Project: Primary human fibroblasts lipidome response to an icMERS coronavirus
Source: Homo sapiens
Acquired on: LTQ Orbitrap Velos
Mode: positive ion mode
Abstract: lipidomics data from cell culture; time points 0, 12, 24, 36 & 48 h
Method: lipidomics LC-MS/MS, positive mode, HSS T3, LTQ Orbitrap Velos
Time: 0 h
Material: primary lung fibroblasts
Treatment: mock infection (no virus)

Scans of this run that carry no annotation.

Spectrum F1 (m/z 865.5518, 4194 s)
above 20% of base peak:
491.5363 473.5703
below 20%:
805.7484 340.0171 806.8337 848.6672 848.0210 807.7072 552.6782

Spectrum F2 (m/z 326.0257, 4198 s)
above 20% of base peak:
265.9857 267.0574 308.3176
below 20%:
309.2560 307.3246 265.1876 268.1927 270.2912 251.2640 184.1851 235.2197

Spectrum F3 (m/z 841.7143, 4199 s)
above 20% of base peak:
183.9906 783.8020 823.8097
below 20%:
782.7572 781.7462

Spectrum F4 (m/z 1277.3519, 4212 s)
above 20% of base peak:
355.0629 429.1084 430.0965 356.0636 503.2098 341.0143 281.0465 431.0978 357.0720 505.1647
below 20%:
504.1334 325.0414 1261.2487 341.9996 415.1547 282.0682 299.0377 343.0763 1244.5575 283.0321 1260.1990 326.0795

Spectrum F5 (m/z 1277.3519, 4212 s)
above 20% of base peak:
355.0567 429.1118 503.1271 356.0864 430.1252 341.0183 281.0003 504.2084
below 20%:
325.0686 1260.3862 358.9911 342.0597 415.1201 282.0339 326.9588 298.9894 267.1055 1259.2800 577.3570 1242.1991 578.3231 416.1574

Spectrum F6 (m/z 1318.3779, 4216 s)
above 20% of base peak:
1300.3995 683.7516 1301.3953 1282.4081 682.7645 791.7175 875.6554 1239.6824 1231.3418 1090.3572 957.1333 694.6187 1003.4380 747.6137 1129.0277 711.9975
below 20%:
1106.2994 763.9250 1302.1012 1014.0123 1175.6202 1274.6436

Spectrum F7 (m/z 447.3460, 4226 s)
above 20% of base peak:
289.1662 141.0600 307.1959 85.0741
below 20%:
99.0835 148.9927 429.5112

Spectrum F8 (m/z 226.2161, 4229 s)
above 20% of base peak:
166.1437 208.0797 209.1697 141.0595 180.1468 167.2018 155.1592
below 20%:
193.2350 184.0651 135.9766 138.0979 192.2127 123.0704 140.0553 194.2098 168.2025 185.2334 85.0643 198.2349 137.0461 94.1023 164.1250

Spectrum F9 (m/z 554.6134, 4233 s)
above 20% of base peak:
536.0310 297.6822 296.6982

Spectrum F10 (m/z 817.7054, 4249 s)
above 20% of base peak:
184.0173 799.8680 185.0152
below 20%:
186.0877 799.1343

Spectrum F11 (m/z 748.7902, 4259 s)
above 20% of base peak:
713.8333 184.0189 731.8948
below 20%:
695.8447 731.0891 364.2480 674.8252 730.3422

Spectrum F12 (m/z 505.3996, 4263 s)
above 20% of base peak:
488.4160 447.4922 460.5028 496.6809 393.4358 417.3981 477.6637 449.3979 239.1440 441.0073 489.3943 429.5047
below 20%:
461.4430 419.8647 155.1953 486.6809 463.7382 427.4876 137.0867 283.2575 281.2980 123.0334

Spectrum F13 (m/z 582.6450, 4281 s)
above 20% of base peak:
564.3651
below 20%:
563.6921 353.9366 297.0804 326.2448 298.1239 324.7634 269.8784 352.7814

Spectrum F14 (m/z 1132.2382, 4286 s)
above 20% of base peak:
580.6389 552.6082 581.6426 553.6115
below 20%:
296.3313

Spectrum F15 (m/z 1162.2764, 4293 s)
above 20% of base peak:
581.7744 580.9062 582.6426

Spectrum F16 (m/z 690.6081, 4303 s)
above 20% of base peak:
340.3574 312.3260
below 20%:
368.3875 284.2946 184.0741 97.1012 123.1168

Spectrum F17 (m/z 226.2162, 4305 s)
above 20% of base peak:
166.1291 208.1409 141.1880
below 20%:
209.2375 167.1131 155.1631 123.1635 150.1810 169.1514 140.0838 180.1959 156.1646 139.0366 198.2531 191.2309 164.2025 136.1540 153.1781 181.2009

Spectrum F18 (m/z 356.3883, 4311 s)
above 20% of base peak:
338.4203 339.4078
below 20%:
296.1729

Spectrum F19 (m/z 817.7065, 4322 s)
above 20% of base peak:
184.0124 799.7802 185.0173
below 20%:
186.0085 581.7535

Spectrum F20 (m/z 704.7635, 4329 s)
above 20% of base peak:
687.8456 686.8096 340.3970
below 20%:
184.0817 284.2864 669.9147 579.3674 669.0978 185.0827 312.2870 646.0761 646.7476 354.3595 685.8748 672.8410 676.2056

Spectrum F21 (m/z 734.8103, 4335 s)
above 20% of base peak:
717.9037 717.1061
below 20%:
184.0242 536.7557

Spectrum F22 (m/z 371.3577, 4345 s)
above 20% of base peak:
244.1971 234.2161 260.2182 245.2523 259.2010 162.0671 289.2489 258.2424 274.2363 288.2724 190.1492 216.1323 235.2907 275.2707 204.2367 261.2203 161.0522 136.0328 243.2020 230.1563 135.0358 148.0677

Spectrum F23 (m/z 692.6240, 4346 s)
above 20% of base peak:
184.0736 356.3892 354.3722 633.9252 97.1008 222.0299 234.1998 143.1883 531.0977 371.4347 385.9308 178.7977 395.2974 335.3297 497.8006
below 20%:
91.1096

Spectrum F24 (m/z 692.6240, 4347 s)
above 20% of base peak:
675.7959 674.8120
below 20%:
370.4212 371.4178 356.4073 369.3746 634.5543 338.4105

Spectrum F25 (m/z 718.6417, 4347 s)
above 20% of base peak:
340.3573
below 20%:
184.0733

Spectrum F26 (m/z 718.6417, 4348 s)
above 20% of base peak:
340.3532 370.4013 371.3893
below 20%:
369.3728 701.8070 700.9438 577.6185

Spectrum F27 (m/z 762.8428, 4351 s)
above 20% of base peak:
762.8425 506.5656
below 20%:
534.5970 744.8324 184.0735 507.5684 296.3312 745.8365 510.5614 450.5031 492.5507 535.6006 268.3000 590.6590 478.5346 538.5920 520.5818 562.6288

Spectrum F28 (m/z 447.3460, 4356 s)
above 20% of base peak:
289.1506 141.0961 307.2531 85.0672
below 20%:
99.0657 149.0010 429.4215

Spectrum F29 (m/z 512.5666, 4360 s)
above 20% of base peak:
358.3950 357.3918
below 20%:
356.3888

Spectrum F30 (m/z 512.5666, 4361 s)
above 20% of base peak:
495.4744 494.4898
below 20%:
503.1723 496.4673 359.2465 452.4968 327.3784 401.3304 450.5397 253.2571 455.3051 454.4906 493.7548 476.9488 340.4174 504.3397

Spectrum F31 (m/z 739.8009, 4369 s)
above 20% of base peak:
608.6703 609.6734
below 20%:
132.1384

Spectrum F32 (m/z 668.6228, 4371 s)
above 20% of base peak:
283.2623 193.1522 287.2925 633.3874 342.2069 399.2452 164.8555 104.0505 614.0569 154.9990 117.8711 383.7047 279.0213

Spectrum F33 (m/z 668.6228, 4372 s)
above 20% of base peak:
371.3629 370.3805 369.3840 650.7435 651.5761
below 20%:
592.5585 311.3392 283.2941 608.4230 652.9196 518.5341 578.8266 649.6785 652.1904 610.5917 492.6538 579.7526 151.1276 594.4457 365.2464 301.2743 258.2746

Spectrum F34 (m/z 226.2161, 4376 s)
above 20% of base peak:
208.1594 166.1403 86.0027
below 20%:
168.1737 155.1593 138.1175 123.1583 184.0137 154.1970 181.1269 191.2160 152.1623 164.1054 165.1368 169.1968 137.1458 150.1573 193.1695 122.0244 192.2289 97.1069 151.1475

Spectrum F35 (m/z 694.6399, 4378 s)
above 20% of base peak:
370.3691 371.3773 369.3865 677.7496 676.8609
below 20%:
356.4282 327.2707 675.9774 635.0653 685.5647 368.7281

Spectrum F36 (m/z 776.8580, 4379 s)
above 20% of base peak:
759.7318
below 20%:
758.0490 370.3709

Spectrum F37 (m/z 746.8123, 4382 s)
above 20% of base peak:
605.6356 184.0213 729.9029 728.8665
below 20%:
711.9365 340.4125 686.7109 193.2119 441.4473 181.1131 688.6706 183.1330 687.5542 672.9222

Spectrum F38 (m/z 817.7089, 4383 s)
above 20% of base peak:
183.9901 799.7697 185.0444
below 20%:
186.0584 800.9661

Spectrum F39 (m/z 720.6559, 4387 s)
above 20% of base peak:
184.0733
below 20%:
608.6337 338.3766 590.6256 356.3878

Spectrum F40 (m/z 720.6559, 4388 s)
above 20% of base peak:
370.3946 371.3856 369.3883 703.7834
below 20%:
702.9158 183.9866 608.8591 590.7933 702.2642 353.3732 579.7659 351.1939 352.3409 675.6339 660.7134 676.8816

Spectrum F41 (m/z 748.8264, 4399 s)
above 20% of base peak:
183.9973 381.3222 731.9490
below 20%:
730.9182 364.4336 607.7426 729.9923 690.6292

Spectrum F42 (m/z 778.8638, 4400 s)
above 20% of base peak:
761.7727 654.6989
below 20%:
743.6215 655.8156 392.3405 760.1127 387.4520

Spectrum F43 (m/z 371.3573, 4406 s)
above 20% of base peak:
371.3581
below 20%:
147.1170 162.1357 260.2449 148.1203 202.1672 244.2143 216.1829 135.1166 161.1326 109.1011 188.1516 258.2303 150.1359 230.1978 149.1312 261.2476 176.1516 95.0852 136.1203 164.1516 274.2603

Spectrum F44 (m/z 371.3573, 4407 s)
above 20% of base peak:
244.1715 260.2355 258.1935 274.2434 288.2479 259.2123 216.1612 243.1822 245.1588 230.1461 162.0774 204.1387 234.1923 176.1967 161.0856 261.2173 215.1277 135.0558 147.0327 190.1217 148.0361 314.3095

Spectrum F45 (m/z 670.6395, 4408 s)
above 20% of base peak:
652.6014 553.7141 370.4458 371.3834 653.5933 612.1232
below 20%:
552.8807 610.4911 442.5067 634.6340 576.8055 251.0840 473.4247 639.0407 593.5697 525.6735 271.1040 592.4196 413.4052 539.7933 554.4390 661.8484

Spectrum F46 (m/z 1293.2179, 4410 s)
above 20% of base peak:
1275.6479 1274.8188 1233.3954 1247.5438 1059.9906
below 20%:
1039.9208 1171.1383 681.7972 680.6657 1231.5143 1261.3083 830.8575 1235.4648 1175.7892 369.3934 1258.0731 952.9673 1263.6068 1079.2225 1158.9762 1024.3979 1190.6350

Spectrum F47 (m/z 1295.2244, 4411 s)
above 20% of base peak:
1276.7524 1277.6372 1043.0732 843.5507 1238.1533 708.6836 979.2528 1044.0531 969.3035 747.8161 1232.5409 1207.4832 1087.1986 1263.9766 897.8481 953.1116 1061.0454 684.7131
below 20%:
736.8038 1050.2993 1061.9761 1214.4598

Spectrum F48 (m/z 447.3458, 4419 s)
above 20% of base peak:
289.0998 141.0524 307.1881
below 20%:
85.0541 99.0506 148.9641

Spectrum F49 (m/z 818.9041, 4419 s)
above 20% of base peak:
818.9061
below 20%:
562.6290 800.8969 563.6323 801.9005 506.5663 590.6603 534.5980 591.6645 507.5695 535.6013 802.8993 566.6238 548.6135 564.6368

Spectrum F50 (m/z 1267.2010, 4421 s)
above 20% of base peak:
1249.5844 1207.1644 1251.6669 1075.9670 679.2480 1117.1505 961.8999 1222.8013 1205.4327 1193.4495
below 20%:
1231.5420 680.5279 1250.2432 926.2973 1204.2687 1236.3948 1124.8212 1160.8866 654.7967 1093.3051 927.0597 936.9916

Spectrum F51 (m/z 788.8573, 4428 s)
above 20% of base peak:
183.9696 771.9172 770.8545
below 20%:
753.8729 552.6705 184.8769

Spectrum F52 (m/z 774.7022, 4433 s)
above 20% of base peak:
184.0733

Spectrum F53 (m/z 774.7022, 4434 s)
above 20% of base peak:
370.4042 184.0079 369.4123 371.4248 757.9235 756.9793
below 20%:
756.1503 390.4290 715.1498 244.2094 633.7715 399.4761 746.1977 730.9695

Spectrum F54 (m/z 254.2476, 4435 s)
above 20% of base peak:
236.2574 100.1262 86.1015 237.1647 208.2075
below 20%:
194.2356 169.1662 168.1073 166.1847 165.1096 196.2225 218.2008 101.0861 85.0946 191.1874 170.2057 198.2458 142.1142 207.1551 183.2044

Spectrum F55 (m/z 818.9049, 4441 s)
above 20% of base peak:
801.9270 800.9768
below 20%:
183.9906 562.6902

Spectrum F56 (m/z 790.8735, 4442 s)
above 20% of base peak:
184.0734 790.8732
below 20%:
185.0770 186.0772 772.8647 534.5996

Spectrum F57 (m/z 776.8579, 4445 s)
above 20% of base peak:
300.3261 184.0734 776.8589 272.2949 296.3310
below 20%:
268.2993 758.8510 356.3901 282.3155 185.0767 216.2311 254.2841 124.9993 549.2673 355.9261 495.3799 440.5235 134.1402 390.9403 158.8436 432.9909

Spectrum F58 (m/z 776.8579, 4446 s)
above 20% of base peak:
759.9455 758.9682
below 20%:
409.3381 300.3295 392.3241 184.0073 652.7101 385.3853

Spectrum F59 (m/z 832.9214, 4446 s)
above 20% of base peak:
832.9215 184.0735
below 20%:
814.9153 576.6354 590.6647 520.5835 548.6199 815.8447 527.8762 293.3378 529.7969 308.2245 278.9044 160.0324 329.2056 365.7737 334.8907 556.9533 102.8492 102.9581 90.0438 168.8260

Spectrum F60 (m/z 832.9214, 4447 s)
above 20% of base peak:
815.9709 815.1957
below 20%:
356.2092 773.7557 225.1595 576.8405 774.7702 520.6516 355.1278 796.9404 800.9584 183.9758 691.4250 591.0871 814.0901 267.1377 797.9130

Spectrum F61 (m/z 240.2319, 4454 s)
above 20% of base peak:
222.1742 240.2317 100.0696 182.1023 194.2466 181.1584 180.1128 223.1962 168.1098 169.2126 141.1654
below 20%:
71.9950 155.1343 198.2497 164.1896 154.1859 195.1402 152.1917 207.2644 212.2188 208.2469 125.0526

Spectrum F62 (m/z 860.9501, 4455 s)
above 20% of base peak:
844.0301 843.2271
below 20%:
841.8422

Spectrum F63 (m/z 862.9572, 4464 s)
above 20% of base peak:
846.0198 845.3129
below 20%:
844.3108 804.7621 591.6957 563.6431 495.3732 577.7369 802.9077 803.7728 549.8300 617.7510
